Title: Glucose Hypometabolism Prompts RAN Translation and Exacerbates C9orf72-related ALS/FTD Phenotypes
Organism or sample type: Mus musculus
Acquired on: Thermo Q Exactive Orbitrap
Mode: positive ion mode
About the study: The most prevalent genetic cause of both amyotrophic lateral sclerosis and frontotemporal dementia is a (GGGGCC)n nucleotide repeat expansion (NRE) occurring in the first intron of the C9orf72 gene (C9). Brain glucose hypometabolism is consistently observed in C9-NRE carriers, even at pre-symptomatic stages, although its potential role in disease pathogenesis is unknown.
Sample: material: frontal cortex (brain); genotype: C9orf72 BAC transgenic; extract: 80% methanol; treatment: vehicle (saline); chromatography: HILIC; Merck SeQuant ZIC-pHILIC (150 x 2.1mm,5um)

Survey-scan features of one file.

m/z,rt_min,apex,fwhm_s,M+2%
365.104,10.74,5.8e4,11,-
285.092,10.74,5.7e4,5,-
138.091,10.74,5.5e4,17,-
305.048,10.74,5.3e4,7,-
82.048,10.74,5.1e4,30,-
127.050,10.74,4.8e4,19,-
228.195,10.74,4.6e4,21,-
107.046,10.74,4.2e4,5,-
111.068,10.74,4.2e4,6,-
113.090,10.74,4.2e4,16,-
216.079,10.74,3.8e4,18,-
112.555,10.74,3.5e4,5,-
359.155,10.74,3.4e4,13,-
418.153,10.74,3.3e4,10,-
370.170,10.76,1.9e5,10,-
481.249,10.76,1.2e5,5,-
179.128,10.76,1.1e5,10,-
121.068,10.76,1.1e5,6,-
402.142,10.76,1.0e5,16,-
164.091,10.76,1.0e5,19,-
180.112,10.76,9.3e4,10,-
177.099,10.76,7.2e4,8,-
230.102,10.76,6.2e4,8,-
262.140,10.76,5.9e4,11,-
82.052,10.76,4.5e4,10,-
279.100,10.76,4.0e4,7,-
172.096,10.76,3.9e4,10,-
349.116,10.78,3.1e5,34,-
163.053,10.78,2.6e5,42,-
309.128,10.78,2.3e5,17,-
88.039,10.78,2.1e5,11,-
113.070,10.78,1.5e5,13,-
207.123,10.78,1.5e5,375,-
185.589,10.78,1.2e5,5,-
350.100,10.78,1.2e5,7,-
270.147,10.78,9.7e4,13,-
274.149,10.78,8.9e4,8,-
260.134,10.78,7.6e4,10,-
124.075,10.78,6.1e4,29,-
563.123,10.78,5.9e4,6,-
128.081,10.78,5.9e4,23,-
389.176,10.78,5.0e4,7,-
193.143,10.78,4.4e4,7,-
142.049,10.78,3.8e4,24,-
279.117,10.78,2.1e4,13,-
715.060,10.80,1.6e5,10,-
713.063,10.80,1.5e5,7,-
504.023,10.80,1.2e5,14,-
711.067,10.80,1.1e5,10,-
122.027,10.80,1.1e5,10,-
391.282,10.80,1.0e5,31,-
139.050,10.80,9.7e4,10,-
212.084,10.80,8.5e4,8,-
155.081,10.80,8.4e4,36,-
392.032,10.80,7.9e4,11,-
200.102,10.80,7.5e4,11,-
709.070,10.80,7.1e4,6,-
185.114,10.80,6.9e4,8,-
717.057,10.80,6.5e4,6,-
172.132,10.80,5.9e4,12,-
136.096,10.80,5.5e4,10,-
161.091,10.80,5.1e4,10,-
152.047,10.80,2.7e4,11,-
146.059,10.80,2.3e4,11,-
146.117,10.80,2.1e4,10,-
213.141,10.82,1.7e5,465,-
86.096,10.82,1.5e5,34,-
360.149,10.82,1.1e5,18,-
406.122,10.82,5.7e4,6,-
97.026,10.82,5.3e4,10,-
90.055,10.84,4.0e5,110,-
588.191,10.84,1.7e5,8,-
205.118,10.84,1.2e5,17,-
98.983,10.84,1.1e5,5,-
356.155,10.84,9.9e4,10,-
198.010,10.84,8.6e4,11,-
479.138,10.84,2.5e4,7,-
348.091,10.86,3.4e5,14,-
452.042,10.86,2.8e5,8,-
428.042,10.86,1.1e5,6,-
318.201,10.86,1.1e5,8,-
371.054,10.86,1.1e5,14,-
220.063,10.86,1.0e5,7,-
399.129,10.86,9.8e4,6,-
325.105,10.86,9.1e4,6,-
451.046,10.86,6.6e4,11,-
140.010,10.88,1.5e5,17,-
309.052,10.88,6.7e4,12,-
86.096,10.90,1.5e5,29,-
87.016,10.90,1.4e5,13,-
717.111,10.90,1.3e5,11,-
124.058,10.90,1.0e5,31,-
97.028,10.90,9.6e4,10,-
126.066,10.90,8.2e4,27,-
169.097,10.90,5.2e4,11,-
386.025,10.90,4.1e4,13,-
71.072,10.90,2.8e4,10,-
383.215,10.90,2.7e4,19,-
427.104,10.92,3.6e5,11,-
218.113,10.92,2.8e5,14,-
98.983,10.92,2.0e5,10,-
553.116,10.92,1.8e5,11,-
878.195,10.92,1.2e5,10,-
374.065,10.92,9.8e4,10,-
315.141,10.92,9.5e4,12,-
366.023,10.92,3.9e4,7,-
137.058,10.92,3.2e4,8,-
341.026,10.92,3.2e4,18,-
77.235,10.92,2.5e4,7,-
166.026,10.94,3.6e5,16,-
388.340,10.94,3.3e5,934,-
173.128,10.94,6.1e4,13,-
392.286,10.94,2.9e4,17,-
123.091,10.94,2.9e4,22,-
415.193,10.96,9.3e4,7,-
900.180,10.96,8.1e4,5,-
541.145,10.96,7.4e4,7,-
290.267,10.96,4.3e4,18,-
339.107,10.98,1.1e5,7,-
124.039,10.98,7.5e4,16,-
111.091,10.98,2.8e4,14,-
215.102,11.00,3.9e5,12,-
522.201,11.00,3.4e5,12,-
175.082,11.00,3.2e5,11,-
156.041,11.00,2.8e5,12,-
76.075,11.00,1.6e5,31,-
233.125,11.00,1.5e5,10,-
198.075,11.00,1.2e5,10,-
199.180,11.00,8.5e4,17,-
204.086,11.00,5.6e4,14,-
207.158,11.00,5.2e4,13,-
329.003,11.00,5.0e4,7,-
256.091,11.00,3.0e4,5,-
684.252,11.02,2.9e5,11,-
233.112,11.02,2.2e5,12,-
288.074,11.02,1.2e5,16,-
173.091,11.02,6.8e4,17,-
213.123,11.02,5.3e4,8,-
182.031,11.02,4.8e4,13,-
396.162,11.02,4.2e4,14,-
266.122,11.02,2.9e4,10,-
161.070,11.02,2.9e4,6,-
122.060,11.02,2.6e4,16,-
655.151,11.04,3.6e5,12,6
336.138,11.04,2.3e5,12,-
290.079,11.06,2.9e5,19,-
84.044,11.06,1.7e5,8,-
389.344,11.06,1.0e5,34,-
677.133,11.06,9.6e4,8,-
133.060,11.06,8.9e4,8,-
523.204,11.06,8.1e4,12,-
158.117,11.06,7.6e4,14,-
314.950,11.06,7.0e4,12,-
185.115,11.06,6.1e4,14,-
184.036,11.06,5.3e4,8,-
962.233,11.06,5.2e4,5,-
412.111,11.06,5.1e4,7,-
127.050,11.06,4.8e4,7,-
140.070,11.06,4.8e4,6,-
165.137,11.06,4.3e4,12,-
690.210,11.06,2.6e4,10,-
131.162,11.08,1.5e5,65,-
366.143,11.08,1.1e5,12,-
94.052,11.08,6.4e4,18,-
150.112,11.08,6.2e4,12,-
198.168,11.08,6.0e4,20,-
164.143,11.08,5.6e4,43,-
149.063,11.08,5.6e4,5,-
798.236,11.08,4.9e4,6,-
304.174,11.08,4.6e4,13,-
147.070,11.08,4.5e4,11,-
77.021,11.10,2.2e5,14,-
513.137,11.10,1.8e5,16,-
76.021,11.10,1.5e5,11,-
142.032,11.10,1.0e5,21,-
270.099,11.10,5.7e4,8,-
180.086,11.10,5.1e4,8,-
144.101,11.10,4.4e4,12,-
113.107,11.10,4.2e4,11,-
618.173,11.10,2.8e4,6,-
386.067,11.12,8.8e4,8,-
922.254,11.12,7.1e4,6,-
155.117,11.12,6.8e4,10,-
181.044,11.12,5.5e4,8,-
76.020,11.12,5.5e4,14,-
326.106,11.12,5.5e4,6,-
327.007,11.12,4.9e4,31,-
128.081,11.12,4.9e4,20,-
342.138,11.12,4.1e4,12,-
653.121,11.12,2.8e4,7,-
238.091,11.12,2.2e4,7,-
291.064,11.14,1.5e5,13,-
245.058,11.14,1.3e5,12,-
302.134,11.14,7.8e4,8,-
490.224,11.14,6.7e4,7,-
140.001,11.14,4.3e4,8,-
228.231,11.14,4.1e4,18,-
126.091,11.14,4.1e4,13,-
186.033,11.14,4.0e4,10,-
145.985,11.14,2.5e4,7,-
131.053,11.16,3.8e5,4,-
637.155,11.16,3.7e5,13,14
162.021,11.16,1.8e5,15,-
190.107,11.16,1.3e5,16,-
405.196,11.16,7.2e4,11,-
129.102,11.16,6.0e4,10,-
247.128,11.16,5.3e4,11,-
153.065,11.16,5.1e4,12,-
124.112,11.16,4.4e4,8,-
227.060,11.16,4.3e4,12,-
176.091,11.16,4.2e4,10,-
122.081,11.16,4.1e4,10,-
125.107,11.16,3.9e4,12,-
112.075,11.16,3.9e4,16,-
154.086,11.16,3.3e4,14,-
194.117,11.18,2.3e5,434,-
247.093,11.18,1.9e5,31,-
112.050,11.18,9.0e4,17,-
313.113,11.18,8.3e4,7,-
335.062,11.18,7.5e4,8,-
179.063,11.18,7.2e4,8,-
193.143,11.18,4.0e4,12,-
133.076,11.18,3.9e4,13,-
270.154,11.18,2.6e4,8,-
175.071,11.20,4.0e5,11,-
290.170,11.20,9.0e4,7,-
384.148,11.20,7.8e4,13,-
261.155,11.20,6.8e4,7,-
112.039,11.20,5.3e4,5,-
319.159,11.20,2.8e4,9,-
282.117,11.22,1.5e5,14,-
172.115,11.22,1.1e5,19,-
191.102,11.22,9.6e4,8,-
659.135,11.22,7.2e4,6,-
348.042,11.22,7.0e4,11,-
148.039,11.24,1.9e5,12,-
226.037,11.24,1.5e5,18,-
249.107,11.24,1.3e5,12,-
142.086,11.24,6.9e4,382,-
74.096,11.26,3.9e5,158,-
246.116,11.26,1.6e5,14,-
352.053,11.26,1.6e5,14,-
101.071,11.26,1.5e5,7,-
85.028,11.28,1.5e5,9,-
317.081,11.28,1.4e5,9,-
287.157,11.28,1.2e5,6,-
227.033,11.28,1.1e5,6,-
136.075,11.28,1.1e5,11,-
345.104,11.28,9.8e4,11,-
103.062,11.28,5.5e4,12,-
170.042,11.30,2.4e5,12,-
229.227,11.30,1.9e5,462,-
332.067,11.30,1.9e5,21,-
333.059,11.30,1.8e5,9,-
298.955,11.30,1.3e5,14,-
166.097,11.30,1.2e5,393,-
479.129,11.30,9.9e4,6,-
232.081,11.32,1.5e5,6,-
268.059,11.32,9.9e4,8,-
75.031,11.32,5.0e4,12,-
192.023,11.34,3.0e5,12,-
527.156,11.34,1.8e5,12,-
159.112,11.34,1.4e5,399,-
110.060,11.34,1.3e5,26,-
652.227,11.34,1.2e5,14,-
394.148,11.34,1.1e5,11,-
814.277,11.34,1.0e5,9,-
139.050,11.34,9.7e4,21,-
345.083,11.34,8.8e4,8,-
148.011,11.36,2.4e5,8,-
851.260,11.36,2.1e5,23,-
347.227,11.36,1.6e5,13,-
124.058,11.36,1.4e5,389,-
508.109,11.36,1.4e5,5,-
383.037,11.36,9.6e4,9,-
293.083,11.36,8.0e4,6,-
148.080,11.38,2.2e5,5,-
219.995,11.38,9.3e4,6,-
98.060,11.38,6.9e4,19,-
136.112,11.38,6.2e4,7,-
204.086,11.40,3.1e5,8,-
279.154,11.40,2.7e5,25,-
684.253,11.40,2.6e5,13,-
127.086,11.40,8.9e4,12,-
138.091,11.40,7.8e4,11,-
306.128,11.40,7.7e4,14,-
480.112,11.40,6.9e4,12,-
133.105,11.40,6.7e4,6,-
304.113,11.42,4.0e5,12,-
359.147,11.42,3.2e5,20,-
194.084,11.42,2.8e5,47,-
511.095,11.42,2.2e5,12,-
451.165,11.42,1.6e5,9,-
232.139,11.42,1.2e5,17,-
99.055,11.42,7.1e4,377,-
351.138,11.42,6.6e4,7,-
226.068,11.42,5.6e4,5,-
141.102,11.42,4.6e4,9,-
342.069,11.42,2.6e4,6,-
218.124,11.43,2.9e5,11,-
318.201,11.43,2.1e5,11,-
261.143,11.43,1.9e5,15,-
326.094,11.43,1.7e5,11,-
291.154,11.43,7.7e4,8,-
123.091,11.43,4.5e4,11,-
206.048,11.45,1.7e5,9,-
185.091,11.45,1.2e5,7,-
460.192,11.45,8.1e4,12,-
270.155,11.45,6.3e4,30,-
176.102,11.45,5.3e4,28,-
97.039,11.45,2.3e4,6,-
134.038,11.47,2.3e5,4,-
204.122,11.47,5.1e4,35,-
790.099,11.47,5.1e4,8,-
175.118,11.47,5.1e4,12,-
115.063,11.47,4.2e4,18,-
178.008,11.49,1.3e5,10,-
184.064,11.49,1.2e5,12,-
204.133,11.49,9.4e4,12,-
349.116,11.49,7.2e4,13,-
134.081,11.49,5.7e4,12,-
149.080,11.49,5.7e4,7,-
273.118,11.51,2.0e5,10,-
219.097,11.51,1.8e5,22,-
345.139,11.51,1.1e5,12,-
281.097,11.51,9.5e4,8,-
251.068,11.51,8.4e4,18,-
431.071,11.51,8.1e4,7,-
201.086,11.51,8.0e4,11,-
218.113,11.51,6.9e4,20,-
233.132,11.51,6.6e4,8,-
245.058,11.51,6.4e4,14,-
254.044,11.51,5.9e4,11,-
198.167,11.51,5.7e4,370,-
124.112,11.51,5.0e4,369,-
112.039,11.51,5.0e4,7,-
212.021,11.51,4.5e4,6,-
459.184,11.51,2.7e4,12,-
233.139,11.53,2.6e5,12,-
306.074,11.53,2.3e5,26,-
111.055,11.53,2.2e5,84,-
281.073,11.53,2.1e5,10,-
202.122,11.53,1.2e5,377,-
115.050,11.53,1.0e5,13,-
120.080,11.53,7.8e4,219,-
89.059,11.53,7.6e4,370,-
286.122,11.53,6.0e4,8,-
277.102,11.53,5.0e4,5,-
536.163,11.53,4.8e4,112,-
290.268,11.53,4.7e4,319,-
137.107,11.53,4.5e4,11,-
444.236,11.55,1.5e5,12,-
323.100,11.55,1.4e5,20,-
190.976,11.55,1.2e5,11,-
177.032,11.55,1.2e5,13,-
323.029,11.55,7.8e4,7,-
241.081,11.55,7.3e4,8,-
391.100,11.55,6.4e4,10,-
156.026,11.55,6.0e4,8,-
300.118,11.55,5.4e4,7,-
268.955,11.55,4.7e4,6,-
213.086,11.55,4.5e4,13,-
638.210,11.55,4.5e4,7,-
134.049,11.57,3.4e5,11,-
135.041,11.57,2.6e5,11,-
112.999,11.57,1.6e5,10,-
288.118,11.57,1.5e5,14,-
308.108,11.57,1.3e5,11,-
314.074,11.57,1.3e5,11,-
198.096,11.57,1.3e5,10,-
267.081,11.57,1.0e5,8,-
156.963,11.57,8.9e4,8,-
154.026,11.57,7.2e4,6,-
169.079,11.57,6.4e4,368,-
126.091,11.57,5.2e4,8,-
228.231,11.57,5.2e4,6,-
132.081,11.57,5.0e4,8,-
119.060,11.57,4.5e4,368,-
285.118,11.59,4.0e5,12,-
234.146,11.59,3.2e5,11,-
277.115,11.59,2.1e5,10,-
242.062,11.59,1.2e5,10,-
852.263,11.59,7.7e4,11,-
440.132,11.59,7.0e4,14,-
247.047,11.59,6.8e4,13,-
248.169,11.59,6.5e4,222,-
94.052,11.59,5.4e4,93,-
306.940,11.59,5.1e4,6,-
122.060,11.59,4.6e4,371,-
241.030,11.61,3.9e5,13,-
408.088,11.61,2.9e5,8,-
297.033,11.61,1.9e5,7,-
422.104,11.61,1.1e5,8,-
151.086,11.61,1.0e5,22,-
141.065,11.61,8.4e4,383,-
174.127,11.61,8.1e4,359,-
117.037,11.61,6.8e4,11,-
173.091,11.61,6.7e4,366,-
142.049,11.61,6.5e4,13,-
186.033,11.61,5.8e4,46,-
